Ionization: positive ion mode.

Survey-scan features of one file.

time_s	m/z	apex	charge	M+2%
248	586.866	4.4e4	3	-
248	586.203	4.2e4	3	-
248	699.842	4.0e4	-	-
248	708.848	3.8e4	-	-
248	700.633	3.6e4	-	-
248	701.826	3.4e4	-	-
248	870.289	3.0e4	2	-
248	586.041	2.9e4	3	-
248	870.545	2.7e4	-	-
248	709.437	2.7e4	1	-
248	595.528	2.7e4	2	-
248	710.035	2.5e4	-	-
248	590.701	2.5e4	-	-
248	710.831	2.5e4	-	-
248	699.637	2.3e4	-	-
248	708.444	2.2e4	-	-
248	588.521	2.2e4	3	-
248	584.024	2.0e4	-	-
248	590.867	2.0e4	-	-
248	594.370	7.3e4	3	-
248	593.547	5.7e4	2	-
248	594.204	5.2e4	3	-
248	601.053	5.2e4	-	-
248	708.645	4.6e4	-	-
248	718.443	4.5e4	-	-
248	709.638	4.5e4	-	-
248	709.838	4.4e4	-	-
248	593.712	4.1e4	-	-
248	595.030	3.8e4	3	-
248	710.631	3.2e4	-	-
248	717.654	3.0e4	-	-
248	600.712	2.9e4	2	-
248	881.295	2.9e4	2	-
248	881.550	2.8e4	-	-
248	882.538	2.6e4	2	-
248	596.190	2.6e4	1	-
248	717.852	2.6e4	-	-
248	718.842	2.6e4	-	-
248	709.046	2.5e4	-	-
248	598.696	2.2e4	2	-
248	591.530	2.1e4	-	-
248	593.373	2.0e4	2	-
249	601.707	8.1e4	-	-
249	602.702	5.6e4	-	-
249	601.540	4.9e4	3	-
249	602.533	4.5e4	3	-
249	718.643	4.3e4	-	-
249	600.882	4.1e4	3	-
249	602.048	4.1e4	-	-
249	717.449	3.5e4	-	-
249	602.369	3.0e4	2	-
249	893.541	2.8e4	2	-
249	892.305	2.8e4	2	-
249	719.433	2.6e4	-	-
249	728.240	2.5e4	-	-
249	903.306	2.3e4	2	-
249	719.632	2.2e4	-	-
249	599.701	2.2e4	-	-
249	605.557	2.1e4	-	-
249	603.363	2.0e4	3	-
249	603.532	2.0e4	-	-
249	609.046	6.9e4	-	-
249	609.874	5.0e4	3	-
249	608.218	4.9e4	3	-
249	608.876	3.9e4	3	-
249	727.248	3.7e4	-	-
249	609.378	3.5e4	3	-
249	726.255	3.3e4	-	-
249	727.447	3.2e4	-	-
249	736.252	3.1e4	-	-
249	610.703	3.0e4	-	-
249	608.057	2.8e4	3	-
249	606.208	2.8e4	-	-
249	726.456	2.8e4	-	-
249	904.546	2.6e4	1	-
249	727.050	2.4e4	-	-
249	617.547	2.4e4	-	-
249	609.555	2.4e4	-	-
249	915.803	2.3e4	-	-
249	728.442	2.3e4	-	-
249	727.646	2.2e4	-	-
249	616.381	6.1e4	3	-
249	616.552	5.7e4	-	-
249	617.213	5.5e4	-	-
249	615.722	4.4e4	2	-
249	615.562	4.2e4	3	-
249	617.376	4.1e4	-	-
249	736.052	3.1e4	-	-
249	735.262	2.6e4	-	-
249	735.061	2.6e4	-	-
249	613.710	2.4e4	2	-
249	915.551	2.3e4	2	-
249	914.316	2.2e4	1	-
249	737.046	2.2e4	-	-
249	736.452	2.1e4	-	-
249	618.037	2.1e4	-	-
249	926.571	2.1e4	-	-
250	623.723	5.8e4	3	-
250	623.063	4.3e4	2	-
250	624.381	3.4e4	3	-
